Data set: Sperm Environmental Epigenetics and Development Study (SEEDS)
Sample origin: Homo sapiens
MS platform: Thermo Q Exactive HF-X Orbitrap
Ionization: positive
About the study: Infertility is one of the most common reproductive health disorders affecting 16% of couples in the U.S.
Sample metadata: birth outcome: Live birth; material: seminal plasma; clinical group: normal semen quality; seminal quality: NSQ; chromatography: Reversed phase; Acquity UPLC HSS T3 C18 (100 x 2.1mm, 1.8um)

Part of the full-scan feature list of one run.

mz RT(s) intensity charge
710.051 348 1.8e8 3
149.012 352 3.5e7 -
601.320 357 1.4e8 -
487.743 358 5.3e7 -
820.900 360 3.3e7 -
492.495 360 3.0e7 -
195.088 361 5.2e8 -
655.991 361 4.8e7 3
120.081 361 3.6e7 -
263.139 366 4.3e8 1
302.196 369 1.0e8 1
540.048 370 1.1e8 -
554.680 370 1.1e8 -
539.798 370 1.0e8 2
554.880 370 9.3e7 -
554.479 370 7.5e7 1
555.081 370 5.1e7 -
462.401 370 4.2e7 -
719.394 370 3.4e7 -
540.549 370 3.1e7 -
693.098 372 7.4e7 2
692.847 372 4.7e7 2
120.081 372 4.0e7 -
149.012 374 3.8e7 -
149.012 381 3.9e7 -
164.985 381 3.8e7 -
723.557 384 3.1e7 -
149.012 388 4.1e7 -
479.312 391 1.6e8 1
776.397 393 9.7e7 2
621.519 393 7.4e7 -
776.146 393 6.2e7 2
655.979 399 6.7e7 3
481.327 401 1.6e8 1
683.602 401 5.4e7 -
683.351 401 4.1e7 2
149.012 401 3.6e7 -
457.685 408 1.4e8 2
506.286 410 8.6e7 1
690.609 418 5.1e7 -
164.985 418 4.0e7 -
690.860 418 3.8e7 -
394.259 418 3.1e7 -
849.171 422 8.8e7 2
679.538 422 7.5e7 -
508.302 422 6.2e7 1
848.920 422 5.2e7 2
545.768 422 4.1e7 2
636.818 422 3.7e7 -
396.274 427 6.4e7 -
116.986 427 3.6e7 -
149.012 429 4.6e7 -
506.286 432 7.1e7 1
712.618 432 4.3e7 -
632.757 433 5.3e7 -
632.614 433 4.4e7 -
738.049 435 1.1e8 -
737.883 435 9.0e7 3
885.458 435 6.2e7 1
738.383 435 6.2e7 -
885.658 435 5.6e7 -
885.257 435 5.1e7 1
632.900 435 4.4e7 -
737.716 435 3.7e7 1
885.859 435 3.3e7 -
506.286 439 1.8e8 1
606.061 439 4.1e7 -
605.811 439 3.0e7 2
508.302 442 4.0e7 1
408.238 442 3.5e7 -
149.012 444 4.4e7 -
410.253 452 4.8e7 -
480.259 452 3.2e7 1
765.641 453 6.8e7 -
740.979 456 4.3e7 -
741.180 456 4.3e7 -
741.380 456 3.3e7 -
164.984 458 3.8e7 -
508.302 460 1.1e8 1
482.275 461 3.7e7 -
771.149 464 5.6e7 2
634.332 466 1.4e8 2
617.321 466 1.3e8 1
617.522 466 1.1e8 -
634.583 466 1.0e8 -
771.400 466 8.7e7 2
617.121 466 7.7e7 1
617.722 466 6.7e7 -
617.923 466 3.1e7 -
164.984 471 3.8e7 -
149.012 475 4.8e7 -
116.986 479 3.2e7 -
116.986 490 3.7e7 -
286.201 491 8.7e7 1
149.012 491 5.2e7 -
516.296 493 8.5e7 1
164.984 493 4.2e7 -
514.280 494 5.6e7 1
374.171 502 6.7e7 1
365.193 502 6.1e7 1
396.153 502 5.5e7 1
164.984 502 4.1e7 -
579.287 507 8.6e8 1
579.487 507 6.8e8 1
579.087 507 5.7e8 1
723.857 507 5.7e8 2
579.687 507 3.9e8 -
723.607 507 3.6e8 2
579.887 507 1.7e8 -
149.012 511 5.1e7 -
139.073 516 2.9e7 -
139.073 521 3.0e7 -
116.986 524 3.6e7 -
675.337 529 3.5e7 -
149.012 532 5.9e7 -
116.986 532 4.1e7 -
205.060 532 3.7e7 -
183.078 532 3.0e7 -
793.790 537 2.7e8 -
793.590 537 2.6e8 1
793.990 537 2.1e8 -
793.390 537 1.3e8 1
794.190 537 1.2e8 -
661.659 537 9.7e7 -
661.492 537 9.2e7 2
393.224 541 2.5e8 1
317.211 541 1.6e8 1
353.232 541 1.1e8 1
299.200 541 8.5e7 1
335.221 541 6.6e7 1
590.804 543 6.5e7 -
590.553 543 5.4e7 2
452.300 543 4.4e7 1
741.358 547 1.3e8 2
741.108 547 8.5e7 2
450.285 547 6.3e7 1
593.288 547 5.5e7 -
593.488 547 4.7e7 -
593.087 547 3.8e7 -
247.173 549 4.5e7 -
463.316 550 2.1e8 1
490.291 550 6.1e7 -
395.240 555 2.8e8 1
319.227 555 1.8e8 1
301.216 555 1.2e8 1
355.248 555 1.2e8 1
337.237 555 1.0e8 1
195.099 556 3.5e7 1
227.125 558 5.3e7 1
492.307 558 3.1e7 -
465.332 559 1.6e8 -
391.209 561 1.6e8 1
351.216 561 5.7e7 1
315.195 561 4.1e7 1
333.206 561 3.9e7 1
149.012 562 6.0e7 -
149.012 568 6.1e7 -
807.790 568 4.3e7 1
807.590 568 3.6e7 1
807.991 569 3.1e7 -
391.209 572 1.0e9 1
351.216 572 8.1e8 1
333.206 572 6.5e8 1
315.195 572 5.6e8 1
297.185 572 2.4e8 1
492.306 572 4.9e7 1
279.174 572 3.9e7 1
407.174 572 3.4e7 1
393.224 576 2.6e8 1
317.211 576 8.9e7 -
353.232 576 8.3e7 -
335.221 576 7.6e7 -
299.200 576 4.5e7 -
139.073 577 3.8e7 -
164.984 579 5.4e7 -
116.986 579 4.2e7 -
149.012 583 6.8e7 -
391.209 583 3.7e7 1
139.073 585 4.1e7 -
393.224 586 4.7e8 1
317.211 586 2.9e8 1
353.232 586 2.1e8 1
299.200 586 1.8e8 1
335.221 586 1.2e8 1
380.279 586 5.4e7 1
273.185 586 4.5e7 1
281.190 586 3.3e7 -
466.316 587 9.7e7 1
464.301 587 5.1e7 1
164.984 590 5.4e7 -
464.300 596 8.9e7 1
393.224 597 1.1e9 1
317.211 597 7.8e8 1
353.232 597 6.9e8 1
335.221 597 6.8e8 1
299.200 597 3.4e8 1
500.300 597 8.8e7 1
289.216 597 7.5e7 1
349.237 597 6.7e7 -
275.200 597 5.8e7 1
